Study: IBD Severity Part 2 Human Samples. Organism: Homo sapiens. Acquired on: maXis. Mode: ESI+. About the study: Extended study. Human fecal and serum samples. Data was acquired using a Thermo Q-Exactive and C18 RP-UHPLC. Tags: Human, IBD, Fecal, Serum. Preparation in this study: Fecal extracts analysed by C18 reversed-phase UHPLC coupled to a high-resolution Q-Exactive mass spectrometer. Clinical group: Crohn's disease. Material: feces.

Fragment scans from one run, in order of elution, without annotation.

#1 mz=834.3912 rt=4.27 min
180.1019 100
530.1945 25
305.1853 21
181.1056 13
531.1982 7
306.1904 5

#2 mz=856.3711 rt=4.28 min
552.1768 100
553.1799 40
180.1023 11
554.1779 11
856.3619 9
305.1821 9
555.1810 6
622.0305 4
717.0594 4
596.3517 3

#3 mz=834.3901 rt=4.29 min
180.1020 100
530.1948 23
305.1870 20
181.1054 8
531.1989 5
306.1934 3
532.1973 3

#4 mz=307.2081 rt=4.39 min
122.0964 100
182.1171 38
164.1072 13
83.0852 7
123.1004 7
136.1120 6
183.1207 5
109.0887 5
108.0807 5
110.0958 5
247.1814 4
126.0906 3
119.0850 3
107.0735 3
180.1013 3
105.0694 3
121.0900 2

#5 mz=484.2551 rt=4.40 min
482.1784 100
359.1638 21
331.1652 9
360.1648 8
299.1355 6
180.1030 5
126.0898 4
152.0686 4
351.1731 3
344.1797 3
169.1014 3
263.0464 3
298.1125 3

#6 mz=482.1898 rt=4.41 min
359.1606 100
331.1652 56
271.1426 34
180.1058 25
475.8250 23
98.9794 21
126.0894 21
381.3465 20
108.0808 18
330.1626 18
226.0412 17
400.3672 17
228.0966 17
319.1226 17

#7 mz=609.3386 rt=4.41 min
180.1019 100
303.1690 29
181.1033 23
319.1721 8
492.9739 6
482.2821 6
412.9166 6
484.2448 6
301.1535 6
453.5329 5
124.0727 5
415.8818 5

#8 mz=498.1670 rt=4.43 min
380.3328 100
381.3320 17
206.9295 4
345.1837 4
175.0828 3
117.0336 3

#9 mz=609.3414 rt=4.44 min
180.1009 100
303.1705 56
304.1749 13
287.1357 7
317.1471 6
301.1515 5
181.1022 5
331.1540 5

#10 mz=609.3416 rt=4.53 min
180.1021 100
303.1700 49
182.0818 19
484.2476 14
304.1736 12
287.1391 8
181.1063 8
485.2500 7
124.0749 4
288.1450 4
164.0691 3
166.0896 3
361.0728 3
289.0635 3
606.2927 3
403.0926 2
378.8846 2

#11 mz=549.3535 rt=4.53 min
424.2598 100
301.1902 74
426.2739 68
425.2622 37
427.2743 23
302.1964 20
300.1776 9
299.1813 8
126.0905 7
180.1022 6
136.1109 5
547.3684 5
303.1926 5
125.0796 4
181.1036 3
168.1032 3
245.1583 3
428.2741 3
187.1470 3
263.1335 2

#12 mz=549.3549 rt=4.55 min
300.1837 100
301.1894 64
299.1756 53
424.2597 49
426.2733 44
425.2644 31
427.2810 11
302.1940 11
166.0858 3
126.0910 2
136.1124 2
303.1689 2
257.1654 2

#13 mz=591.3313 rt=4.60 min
466.2344 100
467.2355 35
299.1383 27
470.2642 8
464.2171 7
468.2343 7
589.3068 6
465.2209 6
180.1021 4
344.1747 4
406.2102 4
273.1205 3
300.1417 2
469.2426 2

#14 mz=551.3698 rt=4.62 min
426.2746 100
301.1928 44
300.1815 39
427.2838 30
549.3422 22
299.1729 17
425.2689 14
302.1957 11
180.1025 9
549.3029 7
424.2685 6
136.1136 5
201.1313 5
262.7384 5
481.1765 5

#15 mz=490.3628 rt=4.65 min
430.3312 100
273.2224 62
412.3226 44
255.2106 40
431.3361 35
383.2960 31
161.1328 27
472.3388 17
274.2233 15
413.3215 12
121.0656 11
432.3416 10
165.0920 9
384.2949 9
161.0984 7
473.3477 7
100.0741 6
147.1166 6
179.1071 5
162.1359 5
163.1101 5
178.1230 4
93.0700 4
401.3151 4
180.1033 4
465.2492 4
215.1834 4
256.2075 3
136.1111 3
119.0820 3
146.0991 3
133.0999 3
182.1170 3
394.3122 3
70.0655 3
81.0361 3

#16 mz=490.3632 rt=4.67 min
430.3324 100
273.2221 63
255.2105 47
161.1320 45
412.3195 39
431.3373 34
383.2929 30
274.2247 23
371.2555 21
384.3009 20
472.3495 18
165.0892 16
432.3421 13
178.1213 13
413.3217 13
447.2449 10
180.1075 10
161.0961 9
70.0665 9
145.1017 9
175.1454 8
133.1004 8
256.2134 7
159.1193 7
109.0650 7
95.0853 7
123.0782 7
158.1048 6
233.1379 6
140.1105 6
443.1418 6
149.1296 6
215.1773 6
156.1017 6
465.2604 6
112.0773 6

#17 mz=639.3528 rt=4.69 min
180.1024 100
347.1590 63
470.2672 15
181.1077 9
348.1640 9
168.0652 7
305.1825 6
331.1642 5
345.1769 3
332.1717 3
471.2695 2
636.3474 2

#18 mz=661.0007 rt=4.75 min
641.0074 100
659.3146 71
653.9293 67
535.1578 64
589.6494 63

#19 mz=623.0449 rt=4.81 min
540.0062 100
558.0154 41
477.9888 37
393.9685 25
475.9920 18
455.9898 15
415.9737 13
413.9797 13
541.0099 10
457.9879 9
351.9622 7
331.9522 6
559.0222 5
353.9555 5
168.0011 5
329.9600 5

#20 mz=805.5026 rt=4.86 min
513.3074 100
180.1022 56
305.1866 50
501.3086 30
209.1296 27
514.3104 25
148.1116 10
388.2249 9
181.1055 9
293.1851 8
306.1905 8
502.3117 7
165.1372 6
515.3146 5
210.1327 4
192.1006 3
389.2305 3

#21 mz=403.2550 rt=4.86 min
180.1022 100
168.1015 48
388.2242 31
148.1127 22
181.1056 17
293.1855 12
343.2007 10
389.2231 8
150.0925 6
400.3582 5
169.1093 4
192.1023 4
401.3579 4
275.1706 3
305.1826 3
344.2097 3
126.0901 3
149.1142 2
294.1913 2
120.0878 2
371.2049 2
195.1068 2
259.1476 2
209.1324 2

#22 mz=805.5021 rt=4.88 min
513.3074 100
305.1867 60
180.1012 59
514.3113 45
209.1290 39
501.3054 27
148.1127 13
306.1884 12
388.2234 8
515.3131 8
210.1340 7
181.1063 7
502.3101 7
293.1885 6
165.1428 5
307.1921 5
192.1026 3
597.3760 3
216.9274 2
116.0702 2
166.1457 2
84.0794 2
389.2350 2
503.3127 2

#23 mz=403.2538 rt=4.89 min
180.1028 100
400.3578 82
388.2251 48
168.1020 42
401.3595 34
148.1105 19
293.1887 13
108.0792 10
390.2341 10
389.2274 9
343.1985 8
126.0915 8
169.1022 7
278.1324 6
209.1234 5
192.1018 5
175.0717 5
344.1195 5
275.1688 4
226.0819 4
371.2028 4
351.9226 4

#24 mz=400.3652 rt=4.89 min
180.1036 100
398.3417 71
168.1043 49
343.2005 34
388.2171 30
108.0842 29
138.0905 22
98.0947 18
109.0989 18
83.0829 17
136.1113 16
126.0930 16
91.0550 15
351.0827 15
256.1302 11
311.2420 11
130.9380 10
269.0721 10

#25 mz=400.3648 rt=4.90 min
398.3491 100
343.2074 45
206.0499 23
168.1028 21
289.0679 20
342.1037 19

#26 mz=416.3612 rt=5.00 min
161.1331 100
398.3396 81
273.2202 71
255.2100 64
399.3465 42
126.1280 28
121.1036 28
114.0922 27
135.1188 27
159.1149 24
274.2228 20
224.9390 18
313.9944 15
124.1102 14
133.1014 13
243.1248 12
288.9951 12
271.2060 12
213.1662 11

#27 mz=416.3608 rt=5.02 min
255.2108 100
161.1326 97
398.3440 70
147.1165 48
273.2215 46
124.1129 30
274.2243 30
126.1281 28
399.3520 20
119.0846 16
107.0845 15
256.2094 13
145.1028 12
114.0938 12
121.1022 10
164.1436 10
162.1366 10
173.1283 10
151.1127 9
136.1194 9
400.3442 9
131.0033 9
199.1592 9
185.1290 8
264.9031 8
414.3910 8
213.1689 8
131.0858 8
86.0979 8
105.0684 8
95.0856 8
283.0173 7

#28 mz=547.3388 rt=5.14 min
422.2444 100
255.1506 29
423.2478 23
256.1505 6
362.2255 6
180.0999 5
271.1459 4
255.0502 4
181.1066 4
486.2365 4
405.2186 3
424.2451 3
519.1932 3
301.1949 3
416.4197 3
157.0635 3
300.1766 3
332.1189 3
394.1247 3
460.2600 3

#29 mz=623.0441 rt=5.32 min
540.0070 100
477.9878 36
558.0186 25
455.9889 23
475.9930 20
393.9690 17
415.9727 16
413.9748 14
541.0087 9
331.9540 7
351.9590 6
559.0178 4
457.9839 4
478.9835 4
289.9438 4
290.9265 4
353.9558 4

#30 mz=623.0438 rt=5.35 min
540.0063 100
477.9902 39
558.0165 25
475.9928 22
393.9706 18
455.9878 16
415.9706 12
413.9734 10
541.0093 9
331.9568 8
351.9582 6
290.9276 6
289.9433 5
353.9557 5

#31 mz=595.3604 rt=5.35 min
180.1025 100
303.1706 41
181.1040 14
470.2673 10
304.1767 8
305.1880 6
471.2654 4
124.0737 4
306.1863 2
345.1807 2

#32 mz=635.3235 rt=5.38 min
367.1518 100
510.2253 70
331.1318 51
349.1434 45
456.2194 26
368.1563 21
180.1009 21
350.1471 21
457.2221 20
511.2324 18
385.1468 14
633.3082 10
343.1353 8
361.1476 7
335.1311 7
236.0578 7
509.2234 4
224.0658 4
458.2228 4
508.2112 4
386.1554 4
347.1246 4
342.8764 4
474.2281 4

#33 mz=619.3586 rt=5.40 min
315.1681 100
202.0840 52
327.1681 33
316.1707 21
180.1022 21
540.0054 14
148.0728 9
328.1716 7
477.9902 5
558.0192 5
203.0867 4
349.1439 3
510.2317 3
367.1526 3
181.1037 3
455.9905 2
393.9722 2
317.1751 2
415.9677 2

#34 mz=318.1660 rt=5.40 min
180.1020 100
206.0496 28
224.0597 26
242.0706 22
181.1040 13
138.0912 5
207.0527 4
126.0905 4
121.0881 3
225.0623 3
243.0734 3
222.0439 3

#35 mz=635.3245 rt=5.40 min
367.1537 100
349.1449 81
456.2177 55
510.2267 50
180.1024 30
331.1312 29
368.1581 23
511.2272 18
385.1449 14
457.2139 13
403.1552 10
350.1471 10
361.1423 9
332.1395 7
474.2250 6
343.1336 4
528.2388 4
379.1569 4
369.1581 3
466.2356 3
371.1402 3
224.0682 3
181.1021 3
335.1281 3
512.2379 3
365.1391 3
242.0723 2
352.1571 2
386.1522 2
632.4094 2

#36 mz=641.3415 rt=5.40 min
337.1490 100
224.0647 67
621.3199 40
349.1495 34
315.1707 23
338.1536 22
622.3309 20
496.2364 20
212.0656 15
225.0686 13
355.1649 10
514.2508 9
180.1013 9
202.0799 9
516.2520 9
350.1574 9
305.1939 8
514.2199 7
639.3152 7
181.1040 7
371.1576 7
367.1633 6
623.3316 6
100.0398 6
389.1455 6
226.0710 6
517.2440 6
89.0594 5
288.0432 5
353.1348 5
456.3864 5
413.6885 5

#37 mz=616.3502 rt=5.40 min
315.1689 100
327.1681 46
180.1018 27
202.0842 14
316.1716 11
305.1865 8
328.1711 6
510.2271 3
148.0728 2
367.1521 2

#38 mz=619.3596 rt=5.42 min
315.1677 100
202.0839 48
540.0062 41
327.1682 33
316.1699 19
477.9868 15
148.0730 12
558.0185 12
203.0856 10
328.1686 9
180.1022 8
475.9930 6
455.9911 6
393.9677 6
413.9785 5
415.9787 5
331.9559 4
367.1573 4
351.9599 2
317.1759 2
457.9818 2
416.9518 2
181.1051 2
283.1797 2

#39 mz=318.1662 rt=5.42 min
180.1020 100
224.0599 26
242.0697 24
206.0493 22
181.1062 12
138.0913 4
126.0930 3
241.0590 3
207.0468 3
168.1037 3
198.0425 2

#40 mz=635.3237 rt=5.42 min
367.1571 100
510.2253 93
349.1438 61
456.2185 44
331.1313 41
368.1569 33
385.1482 27
350.1451 18
511.2299 18
403.1612 11
457.2237 9
180.1024 9
458.2157 7
332.1354 7
369.1553 7
379.1480 7
372.8894 6
371.1507 5
495.0046 5
356.3578 5
404.1600 5
493.6596 5
347.1297 5
242.0735 5
512.2322 5
